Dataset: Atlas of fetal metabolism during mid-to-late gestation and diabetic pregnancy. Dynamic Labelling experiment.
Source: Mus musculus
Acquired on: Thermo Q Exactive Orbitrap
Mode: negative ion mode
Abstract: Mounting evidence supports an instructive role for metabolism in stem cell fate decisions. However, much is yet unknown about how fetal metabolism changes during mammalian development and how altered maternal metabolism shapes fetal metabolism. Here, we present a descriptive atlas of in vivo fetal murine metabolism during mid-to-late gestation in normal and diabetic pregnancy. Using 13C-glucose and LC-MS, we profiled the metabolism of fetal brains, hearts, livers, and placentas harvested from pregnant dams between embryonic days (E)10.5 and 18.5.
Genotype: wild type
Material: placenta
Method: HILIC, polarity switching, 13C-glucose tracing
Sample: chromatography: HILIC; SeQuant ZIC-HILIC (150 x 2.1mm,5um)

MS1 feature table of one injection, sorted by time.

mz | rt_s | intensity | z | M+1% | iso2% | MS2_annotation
485.280 | 94 | 1.7e6 | 1 | 33 | - |
311.167 | 94 | 7.9e5 | 1 | 19 | - |
325.183 | 94 | 7.9e5 | 1 | 21 | - |
834.525 | 94 | 5.0e5 | 1 | 54 | - |
339.198 | 94 | 5.0e5 | - | - | - |
265.147 | 94 | 4.4e5 | 1 | 11 | - |
291.123 | 94 | 4.0e5 | 2 | 47 | - |
810.526 | 94 | 2.3e5 | 1 | 56 | - |
297.151 | 94 | 2.3e5 | - | - | - |
865.498 | 94 | 2.3e5 | - | - | - |
227.200 | 97 | 8.3e7 | 1 | 15 | - |
255.232 | 97 | 4.7e7 | 1 | 17 | 1 |
283.263 | 97 | 1.5e7 | 1 | 19 | 2 |
279.232 | 97 | 1.4e7 | 1 | 20 | - |
281.247 | 97 | 1.2e7 | 1 | 19 | - |
327.231 | 97 | 5.6e6 | 1 | 23 | - |
303.231 | 97 | 5.1e6 | 1 | 21 | - |
253.216 | 97 | 3.0e6 | - | - | - |
447.132 | 97 | 2.1e6 | - | - | - |
277.216 | 97 | 1.3e6 | - | - | - |
885.546 | 97 | 1.0e6 | 1 | 54 | 16 |
241.216 | 97 | 8.2e5 | - | - | - |
329.247 | 97 | 5.6e5 | - | - | - |
213.185 | 97 | 5.1e5 | - | - | - |
269.247 | 97 | 5.0e5 | - | - | - |
305.247 | 97 | 4.8e5 | - | - | - |
269.211 | 97 | 4.6e5 | - | - | - |
301.216 | 97 | 4.5e5 | - | - | - |
271.227 | 97 | 4.3e5 | - | - | - |
297.242 | 97 | 4.3e5 | - | - | - |
555.270 | 97 | 4.0e5 | - | - | - |
331.263 | 97 | 2.8e5 | - | - | - |
307.263 | 97 | 2.8e5 | - | - | - |
299.258 | 97 | 2.1e5 | - | - | - |
241.179 | 97 | 2.0e5 | - | - | - |
199.169 | 100 | 1.3e6 | 1 | 13 | - |
171.137 | 100 | 1.3e6 | - | - | - |
185.153 | 100 | 4.8e5 | - | - | - |
568.265 | 100 | 4.0e5 | 1 | 29 | - |
746.510 | 100 | 2.1e5 | 1 | 53 | - |
157.122 | 103 | 4.1e6 | 1 | 9 | - |
619.286 | 103 | 1.0e6 | 1 | 32 | - | LPI 20:4, C29H49O12P [M-H]-
498.287 | 103 | 3.5e5 | - | - | - |
155.106 | 103 | 2.7e5 | - | - | - |
512.266 | 103 | 2.5e5 | - | - | - |
280.263 | 106 | 2.5e8 | 1 | 19 | 2 |
278.248 | 106 | 2.9e7 | 1 | 18 | 5 |
282.279 | 106 | 6.9e6 | 1 | 21 | - |
292.227 | 106 | 3.9e6 | 1 | 18 | - |
143.106 | 106 | 2.6e6 | - | - | - |
361.200 | 106 | 1.7e6 | - | - | - |
321.042 | 106 | 1.4e6 | - | - | - |
199.006 | 106 | 1.4e6 | - | - | - |
308.295 | 106 | 1.2e6 | - | - | - |
818.552 | 106 | 7.3e5 | 1 | 41 | - |
842.551 | 106 | 7.3e5 | 1 | 52 | - |
205.158 | 106 | 7.0e5 | - | - | - |
70.066 | 106 | 6.2e5 | - | - | - |
324.253 | 106 | 6.2e5 | - | - | - |
524.275 | 106 | 5.6e5 | - | - | - |
866.551 | 106 | 3.5e5 | 1 | 51 | - |
870.582 | 106 | 3.4e5 | 1 | 42 | 15 |
310.310 | 106 | 2.6e5 | - | - | - |
163.075 | 106 | 2.0e5 | - | - | - |
254.248 | 109 | 1.3e7 | 1 | 16 | - |
296.258 | 109 | 1.7e6 | 1 | 20 | - |
129.090 | 109 | 1.2e6 | - | - | - |
436.281 | 109 | 9.9e5 | - | - | - |
226.216 | 109 | 9.7e5 | 1 | 16 | - |
452.276 | 109 | 8.5e5 | - | - | - |
480.307 | 109 | 8.4e5 | 1 | 26 | - |
294.242 | 109 | 8.4e5 | 1 | 19 | - |
243.170 | 109 | 6.5e5 | - | - | - |
276.232 | 109 | 5.4e5 | - | - | - |
405.263 | 109 | 4.9e5 | - | - | - |
310.237 | 109 | 4.0e5 | - | - | - |
242.175 | 109 | 3.9e5 | - | - | - |
500.275 | 109 | 3.5e5 | - | - | - |
761.541 | 109 | 3.5e5 | 1 | 41 | - |
820.567 | 109 | 3.2e5 | 1 | 53 | 18 |
846.583 | 109 | 3.1e5 | 1 | 44 | 22 |
462.297 | 109 | 2.9e5 | - | - | - |
478.291 | 109 | 2.6e5 | - | - | - |
794.551 | 109 | 2.3e5 | 1 | 48 | - |
464.312 | 109 | 2.1e5 | - | - | - |
148.951 | 109 | 2.1e5 | - | - | - |
763.557 | 112 | 1.1e6 | 1 | 43 | 12 |
514.281 | 112 | 9.6e5 | 1 | 28 | - |
314.269 | 112 | 8.5e5 | - | - | - |
312.253 | 112 | 7.2e5 | - | - | - |
229.154 | 112 | 6.2e5 | - | - | - |
198.185 | 112 | 5.3e5 | - | - | - |
165.039 | 112 | 3.3e5 | - | - | - |
556.323 | 115 | 1.1e7 | 1 | 28 | - |
129.054 | 115 | 6.8e6 | 1 | 6 | - |
584.354 | 115 | 6.2e6 | 1 | 29 | - |
409.234 | 115 | 4.3e6 | - | - | - |
115.075 | 115 | 3.0e6 | - | - | - |
437.265 | 115 | 1.8e6 | 1 | 24 | - |
580.323 | 115 | 1.5e6 | - | - | - |
582.339 | 115 | 1.1e6 | - | - | - |
435.250 | 115 | 1.1e6 | - | - | - |
604.323 | 115 | 9.6e5 | 1 | 32 | - |
313.118 | 115 | 6.6e5 | - | - | - |
459.248 | 115 | 3.1e5 | - | - | - |
134.059 | 115 | 2.0e5 | - | - | - |
407.278 | 118 | 1.4e6 | - | - | - |
112.984 | 118 | 9.0e5 | - | - | - |
345.205 | 118 | 4.2e5 | - | - | - |
170.117 | 118 | 4.1e5 | - | - | - |
483.114 | 118 | 3.0e5 | - | - | - |
135.043 | 121 | 2.4e6 | 1 | 8 | - |
172.096 | 121 | 1.6e6 | - | - | - |
192.065 | 121 | 8.8e5 | - | - | - |
115.038 | 121 | 5.6e5 | - | - | - |
199.169 | 121 | 4.8e5 | 1 | 12 | - |
172.990 | 124 | 9.2e6 | 1 | 6 | 4 |
121.028 | 124 | 6.9e6 | 1 | 7 | - |
117.054 | 124 | 1.2e6 | - | - | - |
199.144 | 124 | 5.3e5 | 1 | 11 | - |
217.118 | 124 | 4.2e5 | - | - | - |
186.112 | 124 | 3.6e5 | - | - | - |
187.107 | 124 | 3.2e5 | - | - | - |
178.049 | 124 | 2.7e5 | - | - | - |
181.133 | 124 | 2.4e5 | - | - | - |
138.054 | 124 | 2.1e5 | - | - | - |
176.037 | 124 | 2.0e5 | - | - | - |
334.895 | 128 | 4.9e5 | - | - | - |
400.866 | 128 | 4.7e5 | - | - | - |
294.902 | 128 | 4.2e5 | - | - | - |
218.102 | 131 | 1.9e6 | 1 | 9 | 1 |
94.979 | 131 | 1.4e6 | - | - | - |
210.006 | 134 | 4.6e5 | 1 | 5 | - |
194.011 | 137 | 2.1e5 | 1 | 8 | - |
148.999 | 137 | 2.1e5 | - | - | - |
94.979 | 145 | 1.5e6 | - | - | - |
134.046 | 145 | 3.9e5 | 1 | 5 | - |
83.024 | 155 | 2.8e5 | - | - | - |
204.065 | 159 | 8.3e5 | 1 | 11 | - |
121.039 | 159 | 4.0e5 | 1 | 5 | - |
94.979 | 165 | 1.4e6 | - | - | - |
89.023 | 172 | 4.8e5 | - | - | - |
212.001 | 176 | 4.3e6 | 1 | 8 | 4 |
155.045 | 176 | 2.0e5 | - | - | - |
189.032 | 179 | 3.5e5 | - | - | - |
130.049 | 182 | 2.4e5 | - | - | - |
166.016 | 186 | 2.2e6 | 1 | 4 | 4 |
89.023 | 192 | 6.9e7 | 1 | 14 | - |
92.033 | 192 | 2.1e7 | - | - | - |
111.018 | 195 | 1.7e6 | 1 | 6 | - |
181.049 | 195 | 1.4e6 | 1 | 9 | - |
89.023 | 202 | 1.7e8 | 1 | 0 | 6 |
134.045 | 202 | 8.8e5 | 1 | 6 | 4 |
103.038 | 205 | 1.1e6 | 1 | 6 | - |
196.027 | 205 | 2.0e5 | - | - | - |
92.033 | 209 | 5.6e7 | 1 | 0 | 1 |
187.040 | 209 | 6.2e6 | 1 | 17 | 11 |
190.050 | 209 | 3.1e6 | 1 | 9 | 5 | C10H8NO3-
186.044 | 209 | 1.6e6 | 1 | 19 | 67 |
189.054 | 209 | 7.0e5 | 1 | 11 | 38 |
193.060 | 209 | 3.7e5 | - | - | - |
90.026 | 212 | 1.6e7 | 1 | 0 | 2 |
89.026 | 212 | 1.3e6 | 1 | 13 | 83 |
87.007 | 212 | 7.3e5 | 1 | 10 | 19 |
89.023 | 215 | 1.8e8 | 1 | 0 | 6 |
94.979 | 222 | 1.7e6 | - | - | - |
152.001 | 225 | 2.6e6 | 1 | 3 | 4 |
119.033 | 229 | 4.5e5 | 1 | 4 | - |
112.050 | 229 | 3.9e5 | 1 | 5 | - |
164.070 | 232 | 1.1e7 | 1 | 9 | - |
147.043 | 232 | 8.2e5 | - | - | - |
146.964 | 232 | 5.5e5 | - | - | - |
101.059 | 232 | 4.9e5 | - | - | - |
156.101 | 232 | 2.1e5 | 1 | 9 | - |
111.018 | 238 | 7.5e5 | 1 | 7 | - |
217.081 | 238 | 2.2e5 | 1 | 16 | 11 |
126.903 | 241 | 2.0e5 | - | - | - |
130.086 | 245 | 4.8e6 | - | - | - |
135.030 | 248 | 2.0e6 | 1 | 5 | - |
94.979 | 248 | 1.7e6 | - | - | - |
157.011 | 248 | 3.4e5 | 1 | 5 | - |
128.034 | 254 | 5.2e6 | 1 | 6 | - |
146.044 | 254 | 1.9e6 | 1 | 5 | - |
160.060 | 254 | 5.1e5 | - | - | - |
187.071 | 254 | 2.0e5 | 1 | 11 | - |
124.990 | 257 | 2.5e6 | 1 | 2 | 4 |
189.039 | 257 | 8.5e5 | 1 | 7 | - |
187.040 | 257 | 7.0e5 | - | - | - |
190.050 | 257 | 5.3e5 | 1 | 8 | - |
116.034 | 257 | 3.2e5 | 1 | 4 | - |
130.086 | 261 | 1.8e7 | 1 | 6 | - |
193.070 | 264 | 2.3e6 | 1 | 8 | 2 |
142.086 | 264 | 4.4e5 | 1 | 7 | - |
101.023 | 264 | 2.9e5 | 1 | 4 | - |
129.018 | 271 | 3.9e6 | 1 | 5 | 1 |
191.018 | 271 | 1.9e6 | 1 | 7 | 1 |
85.028 | 271 | 2.5e5 | - | - | - |
289.054 | 271 | 1.9e5 | 1 | 12 | - |
148.042 | 274 | 5.5e6 | - | - | - |
150.038 | 274 | 2.3e5 | - | - | - |
319.075 | 274 | 2.2e5 | - | - | - |
267.072 | 277 | 6.3e6 | 1 | 11 | 2 |
116.070 | 280 | 1.6e7 | - | - | - |
184.096 | 280 | 8.3e5 | 1 | 9 | - |
202.107 | 283 | 3.7e5 | 1 | 10 | 9 |
144.974 | 283 | 2.9e5 | - | - | - |
203.081 | 286 | 7.1e6 | 1 | 12 | 2 |
178.070 | 286 | 2.7e6 | 1 | 6 | 1 |
152.994 | 286 | 5.1e5 | - | - | - |
225.063 | 286 | 4.4e5 | 1 | 13 | - |
320.160 | 286 | 2.7e5 | 1 | 20 | - |
116.049 | 286 | 2.4e5 | - | - | - |
173.055 | 286 | 2.1e5 | - | - | - |
169.097 | 289 | 2.5e6 | 1 | 8 | - |
117.073 | 289 | 9.2e5 | 1 | 7 | - |
102.054 | 289 | 4.2e5 | - | - | - |
196.027 | 289 | 3.6e5 | 1 | 7 | - |
145.060 | 289 | 1.9e5 | - | - | - |
151.024 | 292 | 5.4e6 | 1 | 5 | - |
94.979 | 292 | 2.0e6 | - | - | - |
175.071 | 292 | 3.3e5 | 1 | 5 | - |
179.055 | 296 | 6.3e5 | 1 | 6 | - |
105.018 | 296 | 6.0e5 | 1 | 6 | - |
168.076 | 298 | 3.2e5 | - | - | - |
149.044 | 298 | 2.3e5 | - | - | - |
146.081 | 302 | 5.0e5 | 1 | 6 | - |
300.038 | 308 | 8.2e5 | 1 | 9 | 4 |
88.039 | 308 | 4.5e5 | - | - | - |
136.039 | 308 | 3.6e5 | 1 | 7 | 25 |
154.049 | 308 | 3.0e5 | 1 | 7 | - |
163.060 | 311 | 2.0e6 | 1 | 5 | 1 |
181.027 | 311 | 3.8e5 | 1 | 4 | 4 |
243.061 | 318 | 1.5e6 | 1 | 9 | 1 |
204.912 | 318 | 4.3e5 | - | - | - |
153.029 | 318 | 2.4e5 | 1 | 7 | - |
80.915 | 324 | 7.9e5 | - | - | - |
78.917 | 324 | 7.1e5 | - | - | - |
220.886 | 324 | 5.8e5 | - | - | - |
180.065 | 332 | 7.0e6 | 1 | 9 | - |
218.021 | 332 | 8.2e5 | 1 | 8 | 7 |
202.047 | 332 | 3.7e5 | 1 | 9 | - |
139.983 | 332 | 3.4e5 | - | - | - |
111.018 | 335 | 4.2e5 | - | - | - |
253.998 | 335 | 2.8e5 | - | - | - |
256.058 | 335 | 2.4e5 | 1 | 9 | 29 |
174.039 | 335 | 2.2e5 | 1 | 6 | - |
287.051 | 338 | 4.1e5 | 1 | 12 | - |
167.019 | 341 | 1.8e7 | 1 | 5 | - |
135.028 | 341 | 1.3e7 | 1 | 4 | 1 |
173.008 | 341 | 1.3e6 | 1 | 6 | - |
226.995 | 341 | 1.2e6 | 1 | 6 | 33 |
279.052 | 341 | 1.0e6 | - | - | - |
211.000 | 341 | 9.6e5 | - | - | - |
246.056 | 341 | 3.9e5 | 1 | 8 | 43 |
75.007 | 341 | 2.3e5 | - | - | - |
295.083 | 341 | 2.3e5 | - | - | - |
196.063 | 341 | 2.2e5 | - | - | - |
168.017 | 341 | 2.1e5 | - | - | - |
108.900 | 345 | 2.4e6 | - | - | - |
110.897 | 345 | 1.7e6 | - | - | - |
245.042 | 345 | 1.4e6 | 1 | 6 | - |
145.013 | 345 | 1.2e6 | 1 | 5 | - |
92.926 | 345 | 1.1e6 | - | - | - |
282.083 | 345 | 8.6e5 | 1 | 11 | 2 |
94.924 | 345 | 7.7e5 | - | - | - |
90.934 | 345 | 5.8e5 | - | - | - |
179.054 | 345 | 4.2e5 | - | - | - |
208.984 | 345 | 3.6e5 | - | - | - |
112.894 | 345 | 2.6e5 | - | - | - |
99.007 | 345 | 2.3e5 | - | - | - |
96.968 | 345 | 2.0e5 | - | - | - |
114.054 | 348 | 5.4e6 | 1 | 6 | 1 |
134.924 | 348 | 2.2e5 | - | - | - |
95.984 | 351 | 1.2e6 | - | - | - |
151.059 | 351 | 5.7e5 | - | - | - |
220.886 | 354 | 2.0e6 | 1 | 2 | 13 |
138.940 | 354 | 8.6e5 | - | - | - |
276.852 | 354 | 4.6e5 | - | - | - |
204.912 | 354 | 3.2e5 | - | - | - |
156.950 | 354 | 2.0e5 | - | - | - |
173.092 | 358 | 2.8e6 | 1 | 7 | - |
95.984 | 358 | 1.4e6 | - | - | - |
169.097 | 361 | 7.5e5 | 1 | 7 | - |
141.065 | 361 | 3.7e5 | - | - | - |
101.023 | 364 | 1.3e7 | 1 | 4 | 1 |
141.015 | 364 | 5.4e5 | - | - | - |
260.917 | 364 | 2.3e5 | - | - | - |
278.928 | 364 | 2.3e5 | - | - | - |
195.049 | 366 | 5.2e7 | 1 | 7 | 1 |
156.989 | 366 | 2.5e6 | 1 | 4 | 7 |
73.028 | 366 | 1.1e6 | - | - | - |
177.039 | 366 | 9.0e5 | - | - | - |
290.087 | 366 | 7.1e5 | 1 | 13 | - |
233.005 | 366 | 5.3e5 | - | - | - |
376.847 | 366 | 4.5e5 | 1 | 7 | 26 |
102.054 | 366 | 4.4e5 | - | - | - |
225.037 | 366 | 3.5e5 | - | - | - |
198.060 | 366 | 3.5e5 | - | - | - |
300.935 | 366 | 3.2e5 | - | - | - |
201.069 | 366 | 2.9e5 | - | - | - |
71.012 | 366 | 2.7e5 | - | - | - |
360.873 | 366 | 2.6e5 | - | - | - |
338.891 | 366 | 2.3e5 | - | - | - |
138.979 | 366 | 2.3e5 | - | - | - |
294.901 | 366 | 2.2e5 | - | - | - |
240.972 | 366 | 2.0e5 | - | - | - |
308.097 | 369 | 1.1e7 | 1 | 12 | 2 |
222.097 | 369 | 3.9e6 | 1 | 7 | 1 |
160.948 | 369 | 3.1e6 | 1 | 2 | 7 |
200.979 | 369 | 2.5e6 | 1 | 5 | 7 |
262.128 | 369 | 1.8e6 | 1 | 12 | - |
241.011 | 369 | 1.6e6 | 1 | 8 | 9 |
180.005 | 369 | 1.1e6 | 1 | 6 | 7 |
346.053 | 369 | 9.1e5 | 1 | 14 | - |
276.891 | 369 | 8.9e5 | 1 | 6 | 24 |
160.096 | 369 | 7.8e5 | 1 | 7 | - |
146.081 | 369 | 7.6e5 | 1 | 7 | - |
199.000 | 369 | 6.6e5 | - | - | - |
87.007 | 369 | 6.4e5 | - | - | - |
238.935 | 369 | 6.0e5 | - | - | - |
220.118 | 369 | 5.9e5 | - | - | - |
572.077 | 369 | 5.4e5 | 1 | 21 | - |
144.101 | 369 | 5.0e5 | - | - | - |
83.012 | 369 | 4.9e5 | - | - | - |
128.070 | 369 | 4.7e5 | - | - | - |
197.021 | 369 | 4.2e5 | - | - | - |
226.011 | 369 | 4.1e5 | - | - | - |
170.044 | 369 | 4.0e5 | - | - | - |
256.946 | 369 | 3.5e5 | - | - | - |
360.105 | 369 | 3.5e5 | 1 | 16 | - |
378.922 | 369 | 3.1e5 | - | - | - |
184.984 | 369 | 2.9e5 | - | - | - |
542.326 | 369 | 2.6e5 | - | - | - |
134.046 | 369 | 2.5e5 | - | - | - |
339.139 | 369 | 2.4e5 | - | - | - |
469.201 | 369 | 2.3e5 | - | - | - |
544.306 | 369 | 2.2e5 | 1 | 21 | - |
437.023 | 369 | 2.1e5 | - | - | - |
340.966 | 369 | 2.0e5 | - | - | - |
158.117 | 372 | 7.0e6 | 1 | 7 | - |
99.044 | 372 | 1.7e6 | 1 | 6 | - |
331.070 | 372 | 7.2e5 | - | - | - |
142.997 | 372 | 7.0e5 | 1 | 7 | - |
79.955 | 372 | 5.8e5 | - | - | - |
258.037 | 372 | 4.8e5 | - | - | - |
292.066 | 372 | 4.8e5 | - | - | - |
218.006 | 372 | 3.7e5 | - | - | - |
298.113 | 372 | 3.6e5 | - | - | - |
279.155 | 372 | 2.6e5 | - | - | - |
156.005 | 372 | 2.0e5 | - | - | - |
118.049 | 375 | 2.0e7 | 1 | 4 | - |
285.111 | 375 | 3.9e6 | 1 | 9 | - |
263.994 | 375 | 3.6e6 | 1 | 6 | 9 |
281.020 | 375 | 1.8e6 | - | - | - |
74.023 | 375 | 7.9e5 | - | - | - |
248.020 | 375 | 7.6e5 | - | - | - |
288.119 | 375 | 5.6e5 | 1 | 9 | - |
165.039 | 375 | 5.5e5 | - | - | - |
72.008 | 375 | 5.0e5 | - | - | - |
401.905 | 375 | 4.3e5 | - | - | - |
433.111 | 375 | 3.8e5 | - | - | - |
265.046 | 375 | 3.6e5 | - | - | - |
363.949 | 375 | 3.2e5 | - | - | - |
319.960 | 375 | 2.6e5 | - | - | - |
124.006 | 378 | 4.3e8 | 1 | 0 | 5 |
249.021 | 378 | 5.3e6 | - | - | - |
410.125 | 378 | 5.0e6 | - | - | - |
271.003 | 378 | 4.4e6 | - | - | - |
408.146 | 378 | 3.4e6 | - | - | - |
223.962 | 378 | 3.2e6 | 1 | 4 | 6 |
448.081 | 378 | 6.7e5 | - | - | - |
262.014 | 378 | 4.7e5 | - | - | - |
446.102 | 378 | 4.5e5 | - | - | - |
426.963 | 378 | 3.4e5 | - | - | - |
335.094 | 378 | 3.3e5 | - | - | - |
383.087 | 378 | 3.0e5 | - | - | - |
283.132 | 378 | 2.9e5 | - | - | - |
246.040 | 378 | 2.0e5 | - | - | - |
286.977 | 380 | 3.3e7 | 1 | 3 | 12 |
125.009 | 380 | 9.0e6 | - | - | - |
179.972 | 380 | 5.2e6 | 1 | 2 | 4 |
124.010 | 380 | 3.0e6 | 1 | 10 | 78 |
125.005 | 380 | 2.8e6 | - | - | - |
124.001 | 380 | 2.1e6 | - | - | - |
124.002 | 380 | 1.8e6 | - | - | - |
449.946 | 380 | 1.5e6 | - | - | - |
342.942 | 380 | 1.3e6 | - | - | - |
424.888 | 380 | 1.3e6 | - | - | - |
125.003 | 380 | 1.2e6 | - | - | - |
202.988 | 380 | 1.0e6 | - | - | - |
123.999 | 380 | 9.5e5 | - | - | - |
505.912 | 380 | 8.9e5 | - | - | - |
106.979 | 380 | 8.3e5 | - | - | - |
163.998 | 380 | 7.2e5 | - | - | - |
587.858 | 380 | 4.4e5 | - | - | - |
408.914 | 380 | 3.8e5 | - | - | - |
426.885 | 380 | 3.5e5 | - | - | - |
326.969 | 380 | 3.5e5 | - | - | - |
245.944 | 380 | 2.6e5 | - | - | - |
344.940 | 380 | 2.5e5 | - | - | - |
